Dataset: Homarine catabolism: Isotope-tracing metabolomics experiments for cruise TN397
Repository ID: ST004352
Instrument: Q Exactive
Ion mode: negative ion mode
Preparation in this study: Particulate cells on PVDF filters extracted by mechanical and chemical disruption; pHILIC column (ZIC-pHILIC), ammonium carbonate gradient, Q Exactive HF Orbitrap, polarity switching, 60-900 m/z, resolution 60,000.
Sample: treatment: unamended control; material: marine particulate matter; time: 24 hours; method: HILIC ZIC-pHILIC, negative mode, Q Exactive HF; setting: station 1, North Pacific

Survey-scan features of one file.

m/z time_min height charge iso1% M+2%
215.010 11.51 4.7e4 - - -
154.061 11.51 4.1e4 - - -
73.016 11.53 7.8e4 - - -
84.027 11.53 6.2e4 - - -
219.051 11.54 9.3e4 - - -
135.030 11.54 6.9e4 - - -
121.059 11.59 4.4e4 - - -
171.006 11.60 6.2e4 - - -
107.037 11.60 4.9e4 - - -
143.035 11.60 4.3e4 - - -
318.096 11.62 6.7e4 - - -
99.044 11.62 4.1e4 - - -
170.996 11.63 6.7e4 - - -
204.089 11.63 4.6e4 - - -
61.998 11.65 1.2e5 - - -
134.972 11.65 4.6e4 - - -
174.954 11.66 3.5e5 - - -
194.906 11.66 2.1e5 - - -
233.924 11.66 1.5e5 - - -
156.943 11.66 1.4e5 - - -
78.966 11.66 1.3e5 - - -
130.956 11.66 1.0e5 - - -
152.970 11.66 7.6e4 - - -
228.915 11.66 4.9e4 - - -
93.000 11.66 4.8e4 - - -
227.077 11.66 4.1e4 - - -
286.913 11.68 4.4e5 - - -
235.954 11.68 1.1e5 - - -
150.937 11.68 9.0e4 - - -
364.890 11.68 8.9e4 - - -
287.912 11.68 8.8e4 - - -
234.922 11.68 7.4e4 - - -
156.056 11.68 6.3e4 - - -
252.931 11.68 6.2e4 - - -
196.063 11.68 4.7e4 - - -
288.909 11.70 2.2e5 - - -
155.946 11.70 1.5e5 - - -
313.932 11.70 5.3e4 - - -
203.094 11.70 4.8e4 - - -
188.094 11.70 3.9e4 - - -
133.040 11.71 1.6e5 - - -
209.934 11.71 1.5e5 - - -
135.056 11.71 1.1e5 - - -
104.034 11.71 9.7e4 - - -
228.089 11.71 4.3e4 - - -
107.043 11.73 3.8e5 - - -
119.024 11.73 1.6e5 - - -
160.051 11.73 1.5e5 - - -
146.035 11.73 1.2e5 - - -
77.968 11.73 1.1e5 - - -
61.027 11.73 1.0e5 - - -
165.078 11.73 1.0e5 - - -
183.067 11.73 9.3e4 - - -
211.931 11.73 6.8e4 - - -
148.062 11.73 5.9e4 - - -
146.055 11.73 5.7e4 - - -
115.029 11.73 4.9e4 - - -
94.962 11.73 4.9e4 - - -
176.082 11.73 4.1e4 - - -
292.892 11.74 2.6e5 - - -
134.960 11.74 2.1e5 - - -
194.939 11.74 1.3e5 - - -
212.938 11.74 1.2e5 - - -
370.869 11.74 7.6e4 - - -
293.892 11.76 7.4e4 - - -
95.028 11.76 5.2e4 - - -
115.014 11.76 4.5e4 - - -
257.939 11.76 4.3e4 - - -
129.018 11.76 4.3e4 - - -
117.091 11.76 4.0e4 - - -
122.035 11.77 4.2e5 - - -
140.046 11.77 1.4e5 - - -
95.060 11.77 5.5e4 - - -
151.051 11.77 5.0e4 - - -
214.048 11.84 1.1e5 - - -
237.125 11.84 9.3e4 - - -
169.098 11.84 4.1e4 - - -
211.037 11.84 3.9e4 - - -
191.057 11.85 5.1e4 - - -
76.003 11.88 1.3e5 - - -
210.059 11.88 7.5e4 - - -
94.931 11.88 5.5e4 - - -
116.034 11.90 4.8e4 - - -
212.928 11.90 4.1e4 - - -
93.020 11.92 4.6e4 - - -
116.928 11.95 2.8e5 - - -
346.056 11.95 9.7e4 - - -
117.928 11.95 4.7e4 - - -
76.987 11.96 2.6e5 - - -
108.019 11.96 2.3e5 - - -
179.057 11.96 5.1e4 - - -
115.014 11.96 4.9e4 - - -
94.040 11.96 4.8e4 - - -
96.019 11.96 4.1e4 - - -
61.036 11.98 1.2e5 - - -
210.078 11.98 9.3e4 - - -
104.024 11.98 8.7e4 - - -
137.046 11.98 8.0e4 - - -
109.051 11.98 4.3e4 - - -
283.265 11.99 1.1e5 - - -
